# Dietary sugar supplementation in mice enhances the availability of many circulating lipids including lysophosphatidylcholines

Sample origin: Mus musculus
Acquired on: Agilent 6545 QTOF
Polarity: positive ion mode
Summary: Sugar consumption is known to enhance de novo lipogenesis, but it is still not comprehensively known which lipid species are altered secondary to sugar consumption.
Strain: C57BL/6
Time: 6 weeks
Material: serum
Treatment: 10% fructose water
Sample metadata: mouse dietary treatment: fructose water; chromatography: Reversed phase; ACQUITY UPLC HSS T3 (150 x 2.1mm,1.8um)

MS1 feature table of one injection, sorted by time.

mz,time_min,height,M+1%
857.6,17.59,3.2e2,-
761.9,17.60,5.3e2,-
1168.2,17.60,3.4e2,-
844.7,17.61,7.2e2,-
1155.2,17.61,3.9e2,-
1618.2,17.63,4.0e2,115
820.6,17.63,1.6e3,-
821.1,17.63,1.5e3,-
1597.2,17.63,8.1e2,-
831.6,17.63,4.4e2,-
710.6,17.63,4.1e2,-
1188.9,17.63,3.2e2,-
728.6,17.64,2.0e3,53
908.6,17.64,3.7e2,-
796.6,17.64,3.3e2,-
704.5,17.64,3.2e2,-
718.5,17.65,9.1e2,51
1214.4,17.65,7.9e2,-
1213.4,17.65,5.8e2,-
796.1,17.65,5.1e2,-
1213.9,17.67,8.3e2,53
1006.5,17.67,6.8e2,-
830.6,17.67,6.3e2,-
1536.2,17.67,5.1e2,94
870.6,17.67,4.6e2,-
1243.9,17.67,3.3e2,-
1201.9,17.68,1.9e3,47
1202.4,17.68,1.9e3,21
797.6,17.68,1.5e3,57
1201.4,17.68,1.4e3,-
845.7,17.68,5.4e2,-
1598.2,17.68,4.5e2,-
869.5,17.68,3.5e2,-
894.6,17.68,1.4e3,-
984.5,17.68,1.2e3,46
682.5,17.68,1.1e3,52
1244.4,17.68,5.5e2,-
1235.9,17.68,4.3e2,-
1235.4,17.68,3.8e2,112
1594.2,17.69,1.7e3,118
866.5,17.69,1.5e3,57
798.1,17.69,1.2e3,-
1594.7,17.69,4.2e2,115
936.6,17.69,3.6e2,-
1190.9,17.69,3.4e2,-
1230.9,17.69,3.2e2,-
826.6,17.70,7.3e2,-
944.6,17.70,5.9e2,58
1007.5,17.70,3.5e2,-
688.5,17.71,3.9e2,-
907.6,17.71,3.3e2,-
848.6,17.73,5.9e2,-
521.5,17.73,3.8e2,-
818.6,17.74,1.8e3,43
538.5,17.74,1.2e3,45
687.5,17.74,6.4e2,-
840.6,17.74,3.8e2,-
716.4,17.74,3.7e2,-
744.5,17.74,3.4e2,-
561.5,17.75,5.7e2,-
520.5,17.76,7.7e2,-
848.6,17.76,7.4e2,-
909.5,17.76,3.4e2,-
811.1,17.76,3.4e2,-
855.7,17.77,5.3e2,-
776.6,17.77,4.0e2,-
560.5,17.78,1.8e3,-
484.4,17.78,4.3e2,-
639.6,17.78,3.3e2,-
576.5,17.78,3.2e2,-
812.5,17.80,1.1e3,-
895.6,17.80,4.3e2,-
625.6,17.81,7.9e2,-
561.5,17.81,6.4e2,49
745.6,17.81,3.9e2,-
774.6,17.82,5.1e2,-
1271.5,17.82,4.0e2,-
284.3,17.82,3.6e2,-
806.6,17.83,6.3e2,-
776.6,17.83,5.2e2,-
338.3,17.83,4.7e2,-
774.6,17.83,8.3e2,53
752.6,17.84,9.2e2,50
627.3,17.84,8.7e2,-
283.3,17.84,7.3e2,-
335.2,17.85,7.1e2,-
615.5,17.86,3.6e2,-
749.5,17.87,4.6e2,-
628.3,17.87,3.7e2,-
820.6,17.88,7.0e2,-
360.4,17.88,3.2e2,-
643.3,17.88,7.4e2,-
748.5,17.88,5.2e2,-
587.5,17.88,4.2e2,-
673.6,17.89,1.5e3,50
687.6,17.89,6.0e2,-
220.9,17.89,5.6e2,-
718.6,17.89,3.5e2,-
744.6,17.90,1.7e3,-
586.5,17.91,8.8e2,45
608.5,17.92,7.2e2,52
837.6,17.92,1.2e3,-
796.6,17.92,5.2e2,-
549.4,17.92,3.3e2,-
242.9,17.93,4.7e2,-
744.6,17.94,2.1e3,43
445.4,17.95,2.1e3,28
766.5,17.95,1.0e3,56
858.6,17.95,7.5e2,-
820.6,17.96,1.6e3,55
842.6,17.97,4.7e2,-
902.6,17.97,1.4e3,-
716.4,17.97,4.0e2,-
774.6,17.98,1.4e3,45
919.6,17.98,1.1e3,59
850.6,17.98,9.2e2,39
936.6,17.98,4.3e2,-
507.4,17.98,3.9e2,-
903.6,18.00,7.5e2,-
796.6,18.01,4.8e2,-
765.6,18.02,1.2e3,29
679.5,18.03,7.8e2,46
775.6,18.03,6.3e2,-
864.6,18.04,4.3e2,-
877.7,18.04,4.1e2,-
839.6,18.04,3.3e2,-
658.5,18.05,1.3e3,58
360.4,18.05,9.6e2,-
613.5,18.05,9.3e2,-
822.6,18.05,6.1e2,-
586.5,18.05,3.6e2,-
563.5,18.06,2.0e3,40
752.6,18.06,6.0e2,-
825.6,18.06,5.1e2,-
795.6,18.06,4.6e2,-
562.5,18.06,4.3e2,-
888.5,18.06,3.9e2,-
637.5,18.06,3.6e2,-
369.4,18.07,7.8e2,-
585.5,18.07,9.6e2,-
664.6,18.07,8.4e2,51
863.7,18.07,7.7e2,87
607.5,18.07,6.3e2,-
614.5,18.07,6.3e2,-
877.7,18.07,5.7e2,-
665.5,18.07,3.6e2,-
820.5,18.08,1.7e3,-
1492.9,18.08,1.6e3,96
824.6,18.08,1.3e3,56
1470.9,18.08,1.2e3,81
768.9,18.08,8.3e2,46
790.6,18.08,6.5e2,48
846.6,18.08,5.6e2,-
816.6,18.08,4.6e2,-
753.6,18.08,3.6e2,-
801.6,18.08,3.6e2,-
803.6,18.08,3.2e2,-
794.6,18.10,7.9e2,-
567.4,18.10,5.9e2,-
720.6,18.10,4.4e2,-
762.6,18.10,3.8e2,-
587.5,18.11,3.9e2,-
500.4,18.11,3.6e2,-
660.6,18.11,3.4e2,-
769.4,18.12,7.7e2,-
529.5,18.12,6.6e2,-
689.5,18.12,3.9e2,-
748.6,18.12,3.3e2,-
1109.7,18.13,6.0e2,88
696.5,18.13,6.0e2,-
220.9,18.15,5.5e2,-
768.6,18.17,4.7e2,-
747.6,18.18,8.7e2,37
227.0,18.18,4.5e2,-
562.5,18.19,5.4e2,-
748.6,18.20,4.3e2,-
540.5,18.20,3.7e2,-
746.6,18.21,1.8e3,-
616.5,18.21,4.4e2,-
788.6,18.22,5.0e2,-
450.4,18.22,4.5e2,-
761.6,18.23,6.7e2,-
805.6,18.23,3.8e2,-
801.6,18.24,2.2e3,29
822.5,18.24,1.6e3,56
879.7,18.24,3.7e2,-
890.5,18.24,3.7e2,-
865.7,18.25,5.7e2,52
770.6,18.25,3.7e2,-
716.4,18.25,3.3e2,-
907.5,18.25,3.2e2,90
634.5,18.26,1.6e3,-
822.6,18.27,4.7e2,-
818.6,18.27,3.8e2,-
484.4,18.28,3.6e2,-
802.6,18.28,3.3e2,-
800.6,18.29,2.0e3,-
655.5,18.29,1.2e3,51
337.3,18.29,6.2e2,-
159.0,18.29,3.8e2,-
